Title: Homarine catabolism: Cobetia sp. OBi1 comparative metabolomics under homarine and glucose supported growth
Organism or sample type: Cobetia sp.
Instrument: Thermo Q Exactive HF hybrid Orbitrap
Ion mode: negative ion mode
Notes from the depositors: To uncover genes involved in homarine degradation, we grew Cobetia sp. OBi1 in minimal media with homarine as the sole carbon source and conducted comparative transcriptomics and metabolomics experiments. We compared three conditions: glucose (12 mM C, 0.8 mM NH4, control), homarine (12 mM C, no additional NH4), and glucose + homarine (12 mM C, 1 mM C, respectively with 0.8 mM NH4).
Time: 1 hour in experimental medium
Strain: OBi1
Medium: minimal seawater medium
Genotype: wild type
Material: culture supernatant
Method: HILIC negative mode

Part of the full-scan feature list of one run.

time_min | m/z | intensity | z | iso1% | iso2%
15.74 | 101.023 | 1.6e5 | - | - | -
15.74 | 111.936 | 8.1e4 | - | - | -
15.77 | 174.067 | 1.1e5 | - | - | -
15.77 | 120.971 | 8.2e4 | - | - | -
15.77 | 196.062 | 7.9e4 | - | - | -
15.79 | 138.030 | 1.0e5 | - | - | -
15.79 | 227.147 | 1.0e5 | - | - | -
15.82 | 174.078 | 1.1e5 | - | - | -
15.82 | 200.094 | 9.9e4 | - | - | -
15.82 | 158.047 | 9.1e4 | - | - | -
15.82 | 135.030 | 9.0e4 | - | - | -
15.82 | 203.094 | 8.5e4 | - | - | -
15.82 | 193.073 | 8.3e4 | - | - | -
15.82 | 112.039 | 7.6e4 | - | - | -
15.82 | 262.908 | 6.2e4 | - | - | -
15.90 | 221.971 | 7.1e4 | - | - | -
15.90 | 156.056 | 6.1e4 | - | - | -
15.92 | 117.928 | 9.3e4 | - | - | -
15.92 | 101.035 | 8.4e4 | - | - | -
15.93 | 175.062 | 4.8e5 | - | - | -
15.93 | 124.051 | 4.4e5 | - | - | -
15.93 | 108.019 | 4.4e5 | - | - | -
15.93 | 107.043 | 4.2e5 | - | - | -
15.93 | 65.997 | 3.6e5 | - | - | -
15.93 | 189.078 | 3.5e5 | - | - | -
15.93 | 121.040 | 3.4e5 | - | - | -
15.93 | 98.024 | 3.3e5 | - | - | -
15.93 | 125.035 | 3.0e5 | - | - | -
15.93 | 172.062 | 2.8e5 | - | - | -
15.93 | 149.046 | 2.8e5 | - | - | -
15.93 | 116.024 | 2.5e5 | - | - | -
15.93 | 87.008 | 2.1e5 | - | - | -
15.93 | 134.072 | 2.1e5 | - | - | -
15.93 | 76.003 | 2.0e5 | - | - | -
15.93 | 104.024 | 1.7e5 | - | - | -
15.93 | 185.083 | 1.6e5 | - | - | -
15.93 | 164.046 | 1.6e5 | - | - | -
15.93 | 174.067 | 1.3e5 | - | - | -
15.93 | 210.079 | 1.2e5 | - | - | -
15.93 | 159.030 | 1.2e5 | - | - | -
